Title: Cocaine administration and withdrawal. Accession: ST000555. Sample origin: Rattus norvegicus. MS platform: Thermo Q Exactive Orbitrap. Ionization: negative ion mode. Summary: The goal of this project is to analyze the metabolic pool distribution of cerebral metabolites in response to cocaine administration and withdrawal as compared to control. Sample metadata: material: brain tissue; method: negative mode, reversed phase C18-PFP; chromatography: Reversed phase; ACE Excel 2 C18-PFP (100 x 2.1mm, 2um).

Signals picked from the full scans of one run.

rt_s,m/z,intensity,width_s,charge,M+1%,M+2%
107,458.2,1.2e4,3,1,29,-
107,738.8,1.1e4,2,1,38,22
107,593.3,9.6e3,2,1,48,19
107,467.1,6.8e3,2,-,-,-
107,604.2,6.2e3,2,-,-,-
107,311.1,5.7e3,2,-,-,-
107,202.1,3.2e4,2,1,16,-
107,607.3,3.0e4,2,1,39,-
107,900.0,2.1e4,2,-,-,-
107,609.3,1.4e4,3,1,33,-
107,684.2,1.3e4,2,1,38,-
107,976.9,1.3e4,2,1,45,-
107,390.1,1.2e4,2,-,-,-
107,522.2,8.1e3,3,-,-,-
107,979.0,7.5e3,2,1,45,-
107,551.1,7.5e3,2,-,-,-
107,661.1,7.3e3,4,-,-,-
107,902.1,5.5e3,2,-,-,-
108,922.1,8.1e3,3,1,71,-
108,281.1,2.9e4,2,1,17,-
108,397.2,6.7e3,2,-,-,-
108,428.2,8.7e3,3,-,-,-
109,153.1,1.5e4,2,-,-,-
109,489.0,1.2e4,2,-,-,-
109,483.9,8.5e3,1,-,-,-
109,187.1,6.4e3,2,-,-,-
110,364.1,3.7e4,2,1,19,-
110,443.2,1.2e4,3,1,43,-
110,240.0,7.4e3,2,-,-,-
110,593.0,6.8e3,2,-,-,-
110,436.3,1.3e4,3,-,-,-
110,341.1,9.5e3,2,1,32,-
110,386.1,8.2e3,2,-,-,-
111,541.2,1.2e4,2,-,-,-
111,270.0,1.1e4,1,-,-,-
111,304.1,6.6e3,2,-,-,-
111,374.1,9.1e3,3,-,-,-
111,175.3,8.0e3,2,-,-,-
111,381.2,7.5e3,2,1,32,-
111,705.0,5.8e3,2,-,-,-
